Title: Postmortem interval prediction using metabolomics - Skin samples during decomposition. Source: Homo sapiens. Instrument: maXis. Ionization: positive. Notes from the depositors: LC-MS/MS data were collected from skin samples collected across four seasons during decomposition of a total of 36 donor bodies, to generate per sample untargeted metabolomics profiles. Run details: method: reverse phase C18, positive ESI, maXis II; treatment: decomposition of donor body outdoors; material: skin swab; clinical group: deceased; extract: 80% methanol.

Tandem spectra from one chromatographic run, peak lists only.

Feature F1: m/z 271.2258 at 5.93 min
271.2233:100 235.2125:19 95.0878:13 165.1297:11 253.2093:8 97.0874:8 163.1404:7 169.1274:7 217.1911:6 226.2269:6 255.1472:6 247.2160:5 163.0657:5 95.0497:5 113.0998:5 169.0821:5 171.1095:5 225.0771:4 99.0827:4 252.2063:4 225.2329:4 235.1683:2 211.1875:1

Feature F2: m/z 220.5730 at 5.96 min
105.0337:100 196.9990:31 178.9966:30 215.0151:30 106.0273:26 105.0085:19 160.9883:19 137.1308:14

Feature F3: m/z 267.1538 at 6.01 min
267.1577:100 207.1712:36 107.0872:19 235.1769:15 189.1666:14 196.9987:12 208.1606:11 83.0484:10 215.1731:10 237.1824:10 91.0512:9 209.0464:9 250.1404:9 191.1169:8 251.2010:7 231.2004:7 248.2281:6 128.1068:5 249.2018:5 223.2075:5 189.1445:3

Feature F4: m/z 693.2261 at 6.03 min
337.1027:100 379.1111:34 163.0767:33 379.2489:23 691.4393:18 338.1063:18 384.2543:17 365.1451:15 251.1233:14 155.1012:14 406.2591:13 691.3595:13 225.1146:12 165.1283:12 691.3964:12 469.2079:11 189.0844:11 245.1144:11 199.0992:11 233.0834:11 253.1361:10 395.2712:10 395.1937:10 219.0296:10 387.2648:10 237.1626:10 447.1057:9 690.3647:9 375.2178:9 448.3215:9 265.1839:9 303.1258:9 441.2503:9 235.1074:9 378.2234:9 424.2596:9

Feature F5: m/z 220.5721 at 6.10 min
105.0356:100 163.0774:94 200.9845:46 161.1272:31 175.1357:31 197.0034:30 212.9635:30 212.9857:28 215.0277:25 217.0181:24 106.9197:13 214.9965:9 192.8609:7

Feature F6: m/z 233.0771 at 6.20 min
233.0747:100 105.0368:6 160.9882:5 201.0857:5

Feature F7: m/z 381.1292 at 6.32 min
261.1049:100 381.1261:87 262.1078:15 363.3123:14 364.3124:13 379.1494:10 195.1209:10 379.3119:10 379.2154:8 359.2313:7 365.2968:7 263.0975:6 196.1011:6 211.1593:6 343.1452:6 379.2671:6 183.0910:6 89.0614:6 361.2654:5 283.1619:5 84.0436:5 324.3010:5 341.1672:5 295.2250:5 320.1056:5 186.9733:5 254.1477:5 97.1014:5 293.2291:4 317.1901:4 134.0529:4 201.0545:4 261.1770:4

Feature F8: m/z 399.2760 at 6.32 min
399.2730:100 397.2697:16 397.2825:15 130.0492:11 148.0635:8 215.0259:6 271.1917:6 95.0889:5 100.0789:5 235.1994:5 197.0057:4 380.2917:4 117.9934:4 161.0939:4 227.1065:4 321.2323:4 109.0909:4 193.1095:4 266.2444:4 379.2641:4 226.2298:4 380.2411:3 151.1442:3 249.2521:3 251.0791:3 125.0961:3 180.1004:3 97.0247:3 259.2456:3 359.2198:3 255.1865:3 383.3158:3 169.0099:3 190.1165:3 255.1637:3 187.0114:3

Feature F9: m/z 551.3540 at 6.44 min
551.3510:100 337.1016:10 177.1100:9 549.3755:8 133.0873:7 465.2488:7 549.3177:6 371.2307:6 178.1149:5 287.1488:5 179.1363:4 227.1192:4 339.2310:4 89.0604:4 220.1403:4 243.1228:4 533.3572:4 109.0237:4 133.0681:3 419.2205:3 193.1201:3 221.1190:3 246.9099:3 433.2330:3 150.0632:3 247.9256:3 265.1619:3 133.9703:3 133.8219:3 229.9274:3 279.1668:3 167.1156:3 283.1711:3 161.1039:3 365.1320:3 400.2581:3

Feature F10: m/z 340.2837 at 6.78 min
338.1096:100 163.0751:90 207.0606:20 225.0254:17 142.1551:16 311.1823:16 318.2097:16 251.1621:16 327.2292:15 168.1425:13 140.1482:12 197.0424:12 263.2113:12 275.1826:12 277.0561:10 322.2808:10 168.1738:10 203.1274:10 261.2203:10 283.2610:9 184.1603:9 159.1144:9 280.2225:9 338.2767:9 280.2557:8 193.1555:8 298.2603:8 300.2516:8 298.2840:8 338.0374:8 320.2482:7 98.1052:6 321.2345:6 87.9313:6 183.8902:5

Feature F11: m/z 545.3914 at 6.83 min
545.3950:100 337.1070:12 543.3403:3 307.1619:3 223.0714:3 408.2794:3 405.2903:3 543.3919:3 542.4545:2 401.4064:2 377.2008:2 524.3730:2 529.3687:2 542.3672:2 159.0853:2 163.1484:2 172.0653:2 359.1645:2 542.3277:2 381.2294:2 417.2468:2 320.1602:2 479.5583:2 192.1406:2 385.2702:2 509.2836:2 528.4254:2 403.2325:2 371.2177:2 487.3297:2 267.0815:2 311.1915:2 373.1382:2 143.0782:2 217.0762:2 227.1253:2

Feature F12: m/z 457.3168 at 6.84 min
457.3183:100 438.3600:4 455.3394:4 455.3174:4 439.2970:2 437.3078:2 455.2556:2 133.1059:2 153.1242:2 272.1894:2 149.1175:2 239.1718:2 155.0986:2 195.1322:2 347.1890:2 439.3320:2 136.0822:1 175.1010:1 297.2790:1 207.0911:1 147.0744:1 154.0870:1 231.1378:1 252.1657:1 271.0711:1 163.1135:1 185.1140:1 207.0632:1 340.2745:1 95.0869:1 142.0898:1 389.2281:1 440.3416:1 123.1170:1 154.0597:1 205.1927:1
